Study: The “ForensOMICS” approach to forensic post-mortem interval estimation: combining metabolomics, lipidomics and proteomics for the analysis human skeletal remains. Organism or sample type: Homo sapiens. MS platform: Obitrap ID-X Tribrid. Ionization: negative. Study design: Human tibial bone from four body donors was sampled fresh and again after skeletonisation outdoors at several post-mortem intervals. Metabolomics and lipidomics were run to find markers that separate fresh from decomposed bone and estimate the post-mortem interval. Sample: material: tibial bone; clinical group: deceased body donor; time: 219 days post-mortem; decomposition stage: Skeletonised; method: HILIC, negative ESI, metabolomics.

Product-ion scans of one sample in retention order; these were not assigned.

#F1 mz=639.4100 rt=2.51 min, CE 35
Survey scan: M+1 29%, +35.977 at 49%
639.4080|86
611.1260|43
547.2213|58
327.1982|90
325.1822|66
311.2029|100
309.1887|62
293.2108|56
290.3345|51
265.1969|59
112.9849|53

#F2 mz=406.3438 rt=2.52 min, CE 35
352.3994|23
342.1342|24
332.2689|100
329.0655|27
123.0836|28
100.9407|27
64.9163|23

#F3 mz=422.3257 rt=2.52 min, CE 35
376.1053|70
343.1948|38
249.9953|41
244.0092|100
95.9278|36
92.8614|42

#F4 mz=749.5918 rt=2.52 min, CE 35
379.4113|100
342.4191|87
155.9380|67
104.8957|61
89.1182|49

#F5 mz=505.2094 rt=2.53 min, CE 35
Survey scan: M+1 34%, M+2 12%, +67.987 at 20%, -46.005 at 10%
459.2039|6
441.1934|100
259.0812|4
225.1847|2

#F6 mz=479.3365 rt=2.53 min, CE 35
430.7914|100
376.1116|83
362.9494|88
282.2504|97
223.2430|97
205.9632|94
172.9302|95
165.8069|88
104.8567|80
86.0885|73
83.9566|80
69.9384|86

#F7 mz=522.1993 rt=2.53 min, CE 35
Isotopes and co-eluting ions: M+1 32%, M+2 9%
367.0108|72
218.8432|68
133.8582|68
112.9851|100
103.0439|69
94.9264|60

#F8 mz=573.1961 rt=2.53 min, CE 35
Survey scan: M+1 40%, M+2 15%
441.1924|12
343.2823|6
315.2884|6
234.1119|6
178.0579|6
164.9260|6
112.9849|100

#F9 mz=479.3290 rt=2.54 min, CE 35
479.3298|100
407.2714|23
403.3686|30
354.8124|26
283.7217|24
281.7262|21
258.9545|22
254.3111|20
186.1448|21
94.9107|20
90.8952|20
75.0596|23
69.0933|19

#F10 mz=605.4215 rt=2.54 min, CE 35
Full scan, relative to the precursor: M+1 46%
605.4235|87
448.0911|7
361.2255|7
350.6690|6
332.2344|7
325.1829|100
307.1730|8
291.1951|76
279.2314|20
275.3334|7
203.1599|7
192.1311|6
183.7851|8
177.8046|7
158.9745|15
158.8569|6
115.9200|13
112.9849|11
100.9330|29
77.0989|6

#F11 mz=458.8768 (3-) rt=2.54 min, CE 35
786.8197|5
470.1182|5
441.1933|100
413.2378|7
390.8861|5
381.9189|4
322.9027|19
293.5483|5
265.7442|5
254.9152|27
253.1628|4
186.9283|15
177.4768|4
174.0823|4
173.4112|11
173.4019|25
147.3376|5
147.3288|7
147.3195|9
147.3098|20
147.3008|8
147.2913|7
147.2051|5
135.7964|4
130.3545|3
122.3090|4
122.3038|4
120.0016|3

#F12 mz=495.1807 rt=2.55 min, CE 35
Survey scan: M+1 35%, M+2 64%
495.1817|25
441.1928|100
398.6556|19
334.2132|21
322.1808|24
227.0032|27
225.0072|23
161.1209|20
96.8808|19
